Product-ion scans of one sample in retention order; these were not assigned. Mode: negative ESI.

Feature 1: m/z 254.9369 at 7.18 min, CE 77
102.1116,9 | 117.0574,15 | 119.0730,100 | 216.9649,16 | 218.9609,32
254.9357,21

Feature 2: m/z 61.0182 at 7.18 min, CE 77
61.0182,100

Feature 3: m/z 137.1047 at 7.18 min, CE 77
49.0467,2 | 94.9811,3 | 137.1047,100

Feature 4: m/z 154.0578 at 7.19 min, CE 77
47.9995,100 | 65.9515,5 | 113.3607,6 | 124.5606,6 | 129.7286,5
135.4255,5 | 137.5656,5

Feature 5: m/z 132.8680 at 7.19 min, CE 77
48.6295,2 | 52.3908,2 | 57.0346,3 | 91.5446,2 | 96.9622,1
132.8681,100

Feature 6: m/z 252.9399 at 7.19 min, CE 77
55.0364,12 | 93.9625,12 | 117.0572,12 | 119.0731,100 | 171.9694,14
209.1552,18 | 216.9635,53 | 252.9403,23

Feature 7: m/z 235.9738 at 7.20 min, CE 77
58.3951,5 | 59.0139,100 | 61.9465,6 | 88.4622,5 | 143.4147,5
167.7770,5 | 204.2975,5 | 207.7415,4

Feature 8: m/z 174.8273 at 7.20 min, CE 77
43.0194,3 | 66.9816,3 | 150.0274,3 | 174.8288,100

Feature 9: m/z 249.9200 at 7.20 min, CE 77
112.0411,22 | 114.0566,100 | 213.9436,46 | 249.9205,37

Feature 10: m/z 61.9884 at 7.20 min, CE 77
45.9935,7 | 61.9885,100

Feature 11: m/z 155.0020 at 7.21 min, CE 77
55.7120,91 | 59.5408,98 | 82.3436,100 | 131.4917,92

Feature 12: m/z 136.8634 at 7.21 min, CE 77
106.1089,5 | 136.8631,100

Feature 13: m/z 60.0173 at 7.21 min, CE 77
60.0173,100

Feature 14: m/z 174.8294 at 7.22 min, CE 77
64.4407,2 | 66.0821,2 | 114.1995,2 | 137.6063,2 | 174.8287,100

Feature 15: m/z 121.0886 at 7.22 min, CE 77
44.4757,1 | 45.6539,1 | 47.4567,1 | 69.7392,1 | 71.5172,1
121.0887,100

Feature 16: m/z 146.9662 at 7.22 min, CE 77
45.9935,5 | 61.9885,100

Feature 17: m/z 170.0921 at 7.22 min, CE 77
46.7544,22 | 72.0094,37 | 109.7657,21 | 116.4287,20 | 153.0657,100
170.0924,62

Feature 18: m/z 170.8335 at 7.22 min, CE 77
62.0794,1 | 127.0764,2 | 170.8335,100

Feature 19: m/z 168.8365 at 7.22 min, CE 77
89.3479,1 | 168.8366,100

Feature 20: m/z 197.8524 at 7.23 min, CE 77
45.9935,4 | 61.9885,100 | 171.9650,2 | 197.8535,2

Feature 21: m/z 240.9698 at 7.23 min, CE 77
59.0139,100 | 62.9003,7 | 105.8575,6 | 177.1172,7 | 203.2270,6

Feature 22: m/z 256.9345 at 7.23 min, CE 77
117.0568,14 | 119.0733,100 | 220.9570,18 | 253.1984,16 | 256.9346,31

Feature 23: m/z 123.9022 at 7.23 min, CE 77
43.6383,5 | 45.7218,6 | 61.1139,6 | 123.9023,100

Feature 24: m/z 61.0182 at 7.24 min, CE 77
45.8997,1 | 61.0182,100

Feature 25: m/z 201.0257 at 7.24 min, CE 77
59.0139,100 | 61.9886,3 | 119.0730,9 | 157.0357,8 | 201.0261,4

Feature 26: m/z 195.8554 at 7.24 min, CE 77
45.9937,4 | 61.9885,100 | 65.7356,2 | 68.3954,2 | 81.6991,2
95.1745,3 | 114.0561,15 | 124.6143,2

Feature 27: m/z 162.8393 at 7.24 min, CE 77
51.4630,14 | 56.3566,12 | 61.9884,21 | 84.2212,13 | 110.4433,14
146.0348,12 | 162.8396,100

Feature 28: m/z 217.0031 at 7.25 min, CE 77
59.0139,100 | 119.0733,6 | 132.9823,2 | 174.9927,32 | 217.0036,11

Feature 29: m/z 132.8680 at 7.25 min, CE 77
41.0613,2 | 102.0720,1 | 132.8681,100

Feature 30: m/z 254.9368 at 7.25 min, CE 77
89.9683,10 | 117.0569,13 | 119.0729,100 | 131.9767,12 | 216.9639,11
218.9607,37 | 254.9378,36

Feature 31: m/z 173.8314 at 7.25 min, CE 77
40.0985,11 | 41.8776,10 | 50.9109,10 | 81.6601,10 | 169.8222,10
171.5344,12 | 173.8313,100

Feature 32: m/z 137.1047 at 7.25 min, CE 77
56.9435,3 | 137.1048,100

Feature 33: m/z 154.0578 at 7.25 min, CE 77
47.9995,100 | 84.9793,5 | 111.0721,6 | 135.1304,7

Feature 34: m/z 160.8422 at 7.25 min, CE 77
59.3397,9 | 79.3738,9 | 89.7188,10 | 140.2280,8 | 148.0878,9
160.8425,100

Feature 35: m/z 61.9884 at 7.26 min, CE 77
45.9935,7 | 61.9885,100

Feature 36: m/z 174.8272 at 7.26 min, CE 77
98.2203,2 | 115.7098,2 | 141.6157,2 | 172.2625,1 | 174.8287,100

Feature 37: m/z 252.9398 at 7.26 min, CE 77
119.0730,100 | 209.1532,17 | 216.9634,41 | 252.9406,21

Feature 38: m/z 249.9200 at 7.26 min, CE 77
79.9294,22 | 105.0990,24 | 114.0559,100 | 213.9429,50 | 249.9197,25

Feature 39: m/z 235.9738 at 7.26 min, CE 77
57.7133,7 | 59.0139,100 | 63.2552,6 | 65.9181,6 | 134.9472,6
192.5711,6 | 213.7442,5

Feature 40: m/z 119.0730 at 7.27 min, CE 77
72.0642,1 | 76.9702,2 | 89.0348,1 | 119.0731,100

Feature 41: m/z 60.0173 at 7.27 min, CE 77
59.0141,1 | 60.0173,100

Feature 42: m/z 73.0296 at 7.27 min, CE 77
73.0296,100

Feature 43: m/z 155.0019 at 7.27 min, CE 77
43.7924,100 | 62.2064,97

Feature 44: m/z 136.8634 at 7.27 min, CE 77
99.9262,11 | 136.8630,100

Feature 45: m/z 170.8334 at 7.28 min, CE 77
127.0770,1 | 140.0462,1 | 170.8335,100

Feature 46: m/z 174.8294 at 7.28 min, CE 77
46.1717,2 | 47.0135,1 | 48.4627,2 | 78.1355,2 | 93.8964,1
104.5804,1 | 174.8286,100

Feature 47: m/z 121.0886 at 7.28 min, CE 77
41.2115,1 | 44.6956,1 | 47.1317,1 | 58.5271,1 | 96.5199,1
121.0887,100

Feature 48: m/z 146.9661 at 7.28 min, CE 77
45.9936,6 | 61.9885,100

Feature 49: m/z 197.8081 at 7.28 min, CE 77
61.9885,29 | 160.8424,37 | 162.8394,100 | 197.8082,42

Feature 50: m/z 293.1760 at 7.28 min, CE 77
192.1152,6 | 220.1470,55 | 221.1546,100 | 236.1054,53

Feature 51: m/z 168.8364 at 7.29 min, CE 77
122.1424,1 | 156.8345,1 | 168.8366,100

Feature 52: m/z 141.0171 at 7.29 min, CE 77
59.0139,100

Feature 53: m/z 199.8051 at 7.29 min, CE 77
61.9885,46 | 162.8394,100 | 164.8364,91 | 199.8054,54

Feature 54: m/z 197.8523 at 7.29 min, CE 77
61.9885,21 | 160.8424,39 | 162.8394,100

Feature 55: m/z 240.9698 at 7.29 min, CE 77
59.0139,100 | 109.8793,7 | 124.9959,7 | 134.8412,7

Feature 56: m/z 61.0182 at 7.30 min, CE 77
61.0182,100

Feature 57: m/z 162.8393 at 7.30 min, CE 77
44.9093,2 | 56.8746,2 | 83.5727,2 | 162.8395,100

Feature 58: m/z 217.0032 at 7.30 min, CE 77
59.0139,100 | 132.9816,2 | 174.9930,29 | 217.0044,9

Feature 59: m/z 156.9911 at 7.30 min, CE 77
58.0230,4 | 59.0139,100 | 129.0828,5

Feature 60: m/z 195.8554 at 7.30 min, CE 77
61.9885,14 | 160.8424,100

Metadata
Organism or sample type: Escherichia coli
MS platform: Thermo Orbitrap Exploris 240
Strain: clinical isolate
Material: bacterial cell pellet
Treatment: untreated growth control
Time: 2 h
Project: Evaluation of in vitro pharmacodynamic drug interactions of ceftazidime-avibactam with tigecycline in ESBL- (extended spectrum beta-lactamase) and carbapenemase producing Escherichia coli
